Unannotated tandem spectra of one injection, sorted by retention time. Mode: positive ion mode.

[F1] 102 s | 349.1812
153.054,376
186.085,1000
187.088,286
201.075,421
211.076,602
291.086,451
293.202,542
330.170,489

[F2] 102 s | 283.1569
120.978,244
121.098,385
133.087,329
150.139,239
151.076,310
169.154,221
173.131,244
242.218,347
243.234,498
255.128,399
265.103,357
265.142,258
265.252,253
283.154,1000

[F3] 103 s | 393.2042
149.024,519
195.101,547
198.137,255
214.059,368
226.975,651
259.031,509
311.129,340
318.060,368
328.159,387
337.109,1000
347.008,472
347.192,623
353.236,368
356.163,377

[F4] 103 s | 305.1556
137.058,215
138.069,99
151.034,87
162.067,88
172.020,91
173.126,72
251.053,109
251.169,65
269.149,71
271.191,72
274.123,68
289.173,76
303.134,65
305.155,1000

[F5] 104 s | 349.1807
177.035,169
185.082,205
217.096,120
219.211,165
253.116,98
291.077,94
293.119,84
303.186,120
327.062,84
327.149,137
329.084,86
333.100,120
347.262,127
349.185,1000

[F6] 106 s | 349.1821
185.015,115
185.082,545
186.083,119
247.040,93
251.100,115
273.041,38
301.226,113
303.043,83
313.207,78
329.289,117
336.260,127
343.206,86
349.179,1000

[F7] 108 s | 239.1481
89.058,239
109.101,413
121.071,1000
123.044,326
123.115,663
133.088,859
168.145,511
177.110,880
195.116,674
221.109,608
223.084,533
237.222,445

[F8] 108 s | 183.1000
105.071,188
110.071,50
119.081,171
127.076,229
157.966,116
159.973,382
165.092,296
167.113,133
183.099,1000

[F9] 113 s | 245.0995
99.081,112
103.095,35
132.026,270
133.064,147
153.086,144
177.124,163
211.128,158
228.113,179
229.145,168
245.101,1000

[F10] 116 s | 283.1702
83.083,449
101.055,278
133.085,1000
153.131,370
191.180,489
209.074,296
209.123,273
218.039,307
221.139,409
236.138,290
239.151,517
242.067,330
243.227,568
281.128,370

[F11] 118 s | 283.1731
95.084,114
133.087,257
149.130,163
165.091,123
169.085,123
175.099,105
177.110,149
181.129,165
205.193,147
223.094,283
237.221,130
247.127,134
265.246,261
283.171,1000

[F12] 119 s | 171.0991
143.106,226
143.995,48
147.941,222
148.009,91
153.087,210
155.107,246
171.097,1000

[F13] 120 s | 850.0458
139.033,61
299.925,70
319.935,100
358.928,57
359.963,57
374.030,64
411.934,64
543.966,70
563.957,59
675.973,176
808.001,1000
808.991,95
809.042,59
850.044,443

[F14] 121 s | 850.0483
227.077,61
299.920,70
339.943,58
348.975,141
495.112,51
505.169,61
524.950,66
527.197,56
583.964,58
675.988,211
807.999,1000
809.002,121
809.044,102
850.044,484

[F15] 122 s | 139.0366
93.067,62
139.037,1000

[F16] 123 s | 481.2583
125.058,82
133.049,94
183.067,83
188.128,67
209.081,184
227.091,93
251.130,137
252.100,102
281.094,71
291.086,106
299.116,94
312.102,75
479.166,68
481.259,1000

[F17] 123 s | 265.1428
120.083,256
121.079,354
146.084,292
147.079,349
155.107,518
160.128,646
173.096,308
175.075,1000
185.144,292
187.111,328
201.121,431
205.086,323
247.139,298
249.110,554

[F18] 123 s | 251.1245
220.070,74
251.126,1000

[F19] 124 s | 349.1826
110.031,226
125.057,110
153.056,129
154.069,139
155.068,114
162.048,106
163.119,186
181.055,137
182.036,150
185.085,1000
186.081,238
211.092,122
331.165,120
347.171,152

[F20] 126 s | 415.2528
109.024,199
133.084,308
185.079,170
188.075,173
191.092,199
213.116,205
217.050,186
221.140,173
222.144,170
223.072,224
244.088,237
297.152,231
369.142,179
415.248,1000

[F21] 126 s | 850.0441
245.947,43
359.953,49
411.937,42
446.101,43
460.965,52
503.974,42
531.170,42
543.967,65
563.961,50
656.996,54
675.979,107
808.003,1000
808.998,112
850.042,411

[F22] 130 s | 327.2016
89.061,396
127.036,93
133.081,214
177.112,133
223.016,105
223.139,95
269.155,113
309.151,97
309.223,118
310.155,102
311.165,182
325.187,234
325.217,97
327.197,1000

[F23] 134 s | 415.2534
89.056,237
133.083,820
177.111,748
219.018,183
221.008,230
221.139,173
238.045,223
241.106,198
241.139,299
265.262,245
349.026,252
371.228,410
372.229,209
415.258,1000

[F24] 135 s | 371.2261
89.057,238
133.084,427
177.109,248
178.112,139
185.085,136
189.117,95
221.083,109
235.121,102
283.174,107
297.164,98
309.146,106
312.173,93
369.221,86
371.223,1000

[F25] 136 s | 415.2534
89.057,123
133.081,149
171.098,124
177.115,197
181.041,171
191.074,104
203.130,124
213.079,101
235.113,126
243.126,104
249.120,121
283.160,118
327.208,201
415.258,1000

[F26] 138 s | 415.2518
89.059,100
91.062,112
133.088,408
173.092,100
177.112,304
213.111,94
215.136,91
257.139,99
265.165,147
327.216,118
371.221,145
398.248,99
413.095,96
415.248,1000

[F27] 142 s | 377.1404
136.077,133
149.054,106
167.044,122
180.074,93
181.052,91
211.003,122
249.073,136
261.133,91
263.132,126
293.172,88
322.201,91
367.110,110
375.202,83
377.141,1000

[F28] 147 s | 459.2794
131.046,98
133.046,336
133.086,261
149.060,246
177.108,262
191.102,198
203.069,266
209.112,144
221.136,198
233.117,90
245.117,246
263.128,123
284.178,104
459.275,1000

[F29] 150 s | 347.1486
175.080,382
181.087,398
211.074,1000
212.074,156
225.093,257
231.081,218
249.084,203
253.079,220
258.101,243
269.120,176
275.109,259
293.122,178
311.131,789
329.101,160

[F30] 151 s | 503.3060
89.057,221
103.054,98
133.084,625
177.116,533
205.097,104
265.162,133
283.155,118
327.188,123
415.248,89
425.135,84
460.286,124
483.215,89
500.255,89
503.311,1000

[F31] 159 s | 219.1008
140.082,133
156.108,81
158.068,129
159.081,196
160.082,137
161.099,158
169.059,101
171.076,111
179.106,121
183.100,109
187.072,172
190.102,208
201.086,248
219.098,1000

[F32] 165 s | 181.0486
105.034,37
140.963,61
153.058,130
154.055,33
159.972,52
172.063,36
175.983,27
181.048,1000

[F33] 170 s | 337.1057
89.061,113
107.080,82
167.074,178
170.998,81
177.993,96
188.115,85
203.101,82
247.105,81
271.148,109
314.119,143
315.103,84
319.212,85
335.178,90
337.104,1000

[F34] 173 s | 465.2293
147.111,40
151.040,74
156.089,41
169.051,45
181.052,48
191.064,53
249.112,60
266.145,41
267.153,76
317.135,53
384.176,43
437.210,44
463.275,63
465.230,1000

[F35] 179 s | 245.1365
97.098,277
107.082,62
111.074,87
126.094,128
171.106,85
172.098,49
173.134,99
189.108,183
199.078,63
203.099,46
227.123,502
227.285,41
232.140,58
245.135,1000

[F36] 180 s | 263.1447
97.102,145
125.094,186
171.100,118
173.056,134
189.114,403
205.086,437
217.080,173
223.091,127
227.127,746
227.162,183
228.133,185
228.166,136
245.138,1000
246.141,175

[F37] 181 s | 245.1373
77.039,68
94.071,78
97.098,111
121.104,88
125.097,85
139.079,56
153.090,78
165.132,61
167.146,78
173.125,51
189.113,121
227.131,329
228.131,53
245.136,1000

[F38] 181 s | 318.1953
89.055,283
90.068,89
133.086,1000
155.102,78
164.103,184
167.028,68
174.104,70
177.111,767
178.112,118
199.120,71
211.133,79
221.135,221
231.075,67
283.163,156

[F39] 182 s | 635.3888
133.087,331
167.076,83
177.109,198
193.059,88
221.135,152
265.169,80
293.144,101
321.131,81
323.171,96
353.221,106
355.165,86
367.174,105
441.269,98
635.393,1000

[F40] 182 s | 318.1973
89.055,146
98.974,152
99.049,164
127.080,141
133.087,1000
165.055,198
167.033,280
175.100,193
177.111,380
221.141,223
265.173,146
269.180,150
283.154,223
299.185,146

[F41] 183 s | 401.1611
167.065,800
204.063,288
207.074,430
217.081,1000
218.086,451
247.094,708
291.106,488
315.086,407
323.130,325
338.112,339
371.148,359
383.143,942
399.197,390
401.159,624

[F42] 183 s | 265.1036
117.062,61
145.063,58
156.057,47
173.057,557
174.058,51
190.064,220
205.083,1000
206.087,123
209.120,59
217.086,285
218.096,72
223.097,102
235.098,75
249.135,74

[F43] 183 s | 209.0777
104.064,475
106.033,590
107.079,647
121.071,598
145.015,893
149.064,615
149.081,647
153.067,828
166.048,598
166.989,565
177.061,1000
181.078,500
191.059,860
194.055,565

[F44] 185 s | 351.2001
89.058,381
97.022,264
99.042,294
117.100,294
133.089,495
161.136,244
167.103,281
177.109,1000
179.131,264
181.042,251
216.969,271
317.191,388
347.181,251
349.200,354

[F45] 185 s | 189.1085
83.092,8
95.080,44
105.064,23
125.096,314
135.076,22
143.105,29
147.041,18
153.088,29
171.101,265
173.028,17
189.111,1000

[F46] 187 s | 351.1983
133.088,891
137.061,728
149.101,674
167.080,706
185.082,750
205.104,706
231.160,815
232.035,739
285.062,674
294.155,902
315.137,717
320.086,728
325.200,674
349.168,1000

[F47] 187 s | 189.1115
83.083,62
97.098,65
98.099,59
125.091,138
126.093,40
135.149,18
142.979,62
143.096,73
153.092,39
171.098,190
171.140,27
189.109,1000

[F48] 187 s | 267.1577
101.058,61
127.078,63
166.148,63
171.101,57
173.055,99
205.085,66
207.125,78
209.115,289
210.109,66
231.142,60
249.113,312
250.143,70
265.147,88
267.156,1000

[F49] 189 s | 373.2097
89.058,189
133.085,322
134.086,62
135.115,101
137.063,64
175.149,129
177.109,151
178.116,54
193.162,66
211.171,1000
212.170,115
221.138,135
239.148,55
283.167,64

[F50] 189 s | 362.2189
89.062,430
133.088,1000
134.091,142
163.076,143
177.108,129
178.109,99
193.091,101
219.129,85
221.139,220
239.151,78
283.133,87
327.205,139
346.236,86
360.220,124

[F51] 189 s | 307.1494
95.086,41
143.073,51
180.081,39
182.082,61
191.072,45
196.130,38
215.038,45
247.137,41
267.098,43
269.163,53
270.170,38
289.165,61
291.132,141
307.148,1000

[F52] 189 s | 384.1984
89.055,729
133.083,926
155.069,258
161.100,234
163.139,224
177.108,468
187.113,231
189.051,268
221.139,247
232.136,244
261.141,227
382.197,381
382.236,505
384.197,1000

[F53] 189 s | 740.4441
133.089,492
157.060,165
177.111,257
208.082,150
219.118,156
221.119,161
256.058,156
283.120,169
317.111,158
321.167,156
332.162,152
411.227,230
737.423,206
740.454,1000

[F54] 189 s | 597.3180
93.071,657
95.081,798
162.064,677
168.079,647
205.095,778
216.081,808
233.061,747
233.088,647
265.095,1000
303.087,657
353.200,778
432.163,707
586.303,606
595.221,667

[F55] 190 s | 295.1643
110.064,263
143.093,374
193.128,279
217.176,290
237.123,294
247.098,340
251.144,370
261.120,424
276.101,290
277.172,637
279.137,355
291.069,282
293.167,294
295.162,1000

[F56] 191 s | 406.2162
89.058,1000
133.085,863
135.103,374
161.063,421
175.109,390
177.107,958
177.121,816
239.149,526
251.139,379
319.104,368
369.248,463
386.141,379
391.169,379
395.724,495

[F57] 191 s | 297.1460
107.049,211
109.065,225
120.084,206
121.040,236
171.113,192
177.114,197
185.089,222
237.089,414
257.236,386
261.138,195
279.128,1000
280.145,312
295.133,203
295.185,241

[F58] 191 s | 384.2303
89.056,512
115.070,152
133.083,1000
175.089,169
177.111,898
191.092,150
195.115,147
203.097,128
218.085,119
221.141,174
230.048,116
243.154,130
283.165,135
382.201,127

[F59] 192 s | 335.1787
99.036,64
119.081,86
157.082,74
181.094,94
190.099,99
193.112,64
211.092,74
232.041,64
273.088,103
299.145,75
317.131,72
317.153,65
317.182,68
335.183,1000

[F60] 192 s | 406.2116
87.047,244
89.057,842
133.083,395
134.084,326
161.108,278
177.110,392
181.040,423
207.112,292
223.147,247
260.183,251
269.157,258
369.237,323
403.721,258
406.209,1000

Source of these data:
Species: Homo sapiens
Instrument: maXis
Preparation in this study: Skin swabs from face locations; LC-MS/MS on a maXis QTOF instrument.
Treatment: Colgate facial cleanser
Time: day 1, 0 hours after first use
Material: facial skin swab
Dataset: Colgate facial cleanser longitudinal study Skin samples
